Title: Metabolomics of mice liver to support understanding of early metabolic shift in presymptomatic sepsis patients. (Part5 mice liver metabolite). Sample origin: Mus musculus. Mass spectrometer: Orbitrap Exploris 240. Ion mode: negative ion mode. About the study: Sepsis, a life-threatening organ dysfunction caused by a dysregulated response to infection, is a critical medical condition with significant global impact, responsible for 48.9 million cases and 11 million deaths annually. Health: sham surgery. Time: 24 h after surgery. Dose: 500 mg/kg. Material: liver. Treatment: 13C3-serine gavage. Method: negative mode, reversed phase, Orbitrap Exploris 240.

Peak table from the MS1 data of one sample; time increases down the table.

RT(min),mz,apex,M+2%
13.94,174.952,3.8e4,-
13.94,131.944,3.7e4,-
13.95,133.904,4.6e4,-
13.95,256.868,3.7e4,-
13.95,178.961,3.6e4,-
13.96,223.901,1.3e5,-
13.96,384.874,4.7e4,-
13.96,166.994,4.1e4,-
13.96,294.880,3.6e4,-
13.98,598.854,4.7e4,-
13.98,466.795,3.8e4,-
13.99,149.004,4.1e4,-
14.00,168.836,4.0e4,-
14.01,688.752,4.9e4,-
14.02,145.924,2.6e5,-
14.02,201.867,2.1e5,-
14.02,241.914,2.1e5,-
14.02,259.872,1.6e5,-
14.02,498.786,1.6e5,-
14.02,597.790,1.6e5,-
14.02,83.931,1.5e5,-
14.02,219.951,1.4e5,-
14.02,262.858,1.1e5,-
14.02,350.858,1.0e5,-
14.02,561.866,8.3e4,-
14.02,131.935,5.9e4,-
14.02,114.949,5.8e4,-
14.02,202.929,5.0e4,-
14.02,418.846,5.0e4,-
14.02,526.810,4.8e4,-
14.02,657.717,4.6e4,-
14.02,365.884,4.2e4,-
14.02,287.939,3.6e4,-
14.03,182.902,4.1e4,-
14.04,304.915,5.5e4,-
14.04,463.890,5.0e4,-
14.04,276.896,4.2e4,-
14.04,474.781,4.0e4,-
14.04,159.887,3.6e4,-
14.05,204.018,4.5e4,-
14.05,270.971,4.3e4,-
14.05,191.946,4.0e4,-
14.06,102.933,9.0e4,-
14.06,147.935,3.8e4,-
14.07,175.962,6.8e4,-
14.07,619.767,3.8e4,-
14.08,223.901,1.2e5,-
14.08,154.974,3.8e4,-
14.11,349.903,5.0e4,-
14.11,327.831,3.9e4,-
14.13,654.806,4.2e4,-
14.14,102.934,7.6e4,-
14.15,319.890,3.7e4,-
14.16,209.919,4.3e4,-
14.16,407.879,4.3e4,-
14.16,616.788,3.6e4,-
14.17,210.867,5.0e4,-
14.17,464.803,4.2e4,-
14.17,266.896,3.6e4,-
14.18,271.874,4.0e4,-
14.19,193.840,4.3e4,-
14.20,102.933,7.9e4,-
14.22,251.938,5.5e4,-
14.23,284.878,3.8e4,-
14.24,146.884,3.8e4,-
14.25,260.917,4.6e4,-
14.25,166.994,4.0e4,-
14.27,200.859,2.0e5,-
14.27,312.836,7.0e4,-
14.27,131.944,6.2e4,-
14.27,385.163,5.6e4,-
14.27,135.895,4.5e4,-
14.27,285.853,4.2e4,-
14.28,346.864,5.0e4,-
14.28,672.780,4.3e4,-
14.28,251.915,3.9e4,-
14.28,350.858,3.9e4,-
14.28,182.902,3.9e4,-
14.29,191.932,5.6e4,-
14.29,624.755,4.5e4,-
14.29,518.832,4.1e4,-
14.29,369.877,3.7e4,-
14.30,358.841,4.8e4,-
14.30,654.721,4.0e4,-
14.30,594.838,3.6e4,-
14.33,172.893,4.5e4,-
14.33,256.868,3.6e4,-
14.34,738.767,4.6e4,-
14.36,344.864,3.9e4,-
14.36,747.692,3.8e4,-
14.37,372.901,4.5e4,-
14.38,297.925,4.6e4,-
14.38,195.855,4.0e4,-
14.38,565.097,3.9e4,-
14.39,456.132,9.6e4,-
14.39,445.239,5.7e4,-
14.39,410.198,3.8e4,-
14.40,176.949,5.1e4,-
14.40,579.812,4.0e4,-
14.41,470.198,7.9e4,-
14.41,712.459,6.7e4,-
14.41,257.920,3.9e4,-
14.41,455.138,3.7e4,-
14.42,487.170,7.8e4,-
14.42,538.187,3.7e4,-
14.42,442.152,3.6e4,-
14.44,425.170,2.6e5,-
14.44,383.190,1.8e5,-
14.44,402.164,1.8e5,29
14.44,460.213,1.7e5,-
14.44,450.184,1.1e5,39
14.44,440.156,5.6e4,-
14.44,235.827,5.1e4,-
14.44,261.881,3.7e4,-
14.44,397.138,3.6e4,-
14.45,464.164,2.2e5,31
14.45,454.135,1.3e5,-
14.45,444.106,7.3e4,-
14.45,304.915,5.6e4,-
14.45,463.890,4.6e4,-
14.45,553.876,3.8e4,-
14.46,219.951,1.4e5,-
14.46,473.191,6.1e4,-
14.46,124.891,4.2e4,-
14.47,633.167,6.9e4,-
14.47,575.125,5.9e4,-
14.47,446.103,5.7e4,-
14.47,503.156,4.8e4,-
14.47,327.906,3.7e4,-
14.48,501.155,5.6e4,-
14.48,156.895,4.3e4,-
14.48,186.934,3.9e4,-
14.49,288.936,4.3e4,-
14.51,654.806,5.0e4,-
14.51,349.903,4.3e4,-
14.52,102.934,7.8e4,-
14.52,610.810,4.5e4,-
14.54,191.843,4.3e4,-
14.57,544.818,4.0e4,-
14.59,464.803,4.5e4,-
14.59,754.740,4.3e4,-
14.60,284.878,4.3e4,-
14.60,328.890,4.0e4,-
14.60,199.851,4.0e4,-
14.60,201.867,3.6e4,-
14.61,339.807,3.8e4,-
14.61,385.163,3.8e4,-
14.62,123.911,3.8e4,-
14.63,349.866,4.2e4,-
14.63,355.850,3.7e4,-
14.64,624.756,4.8e4,-
14.64,667.705,3.6e4,-
14.65,210.867,4.2e4,-
14.67,426.829,3.6e4,-
14.69,274.960,4.0e4,-
14.70,561.865,4.0e4,-
14.72,527.808,5.3e4,-
14.72,579.814,3.7e4,-
14.73,162.934,4.5e4,-
14.74,462.878,6.7e4,-
14.74,516.824,3.6e4,-
14.75,172.830,3.6e4,-
14.76,199.851,4.2e4,-
14.76,102.942,4.0e4,-
14.76,284.878,3.8e4,-
14.76,312.837,3.7e4,-
14.85,114.949,4.3e4,-
14.87,219.951,1.0e5,-
14.87,294.880,4.6e4,-
14.87,262.858,3.6e4,-
14.89,251.914,4.2e4,-
14.89,202.929,3.8e4,-
14.89,319.890,3.8e4,-
14.92,204.974,4.3e4,-
14.95,100.953,3.9e4,-
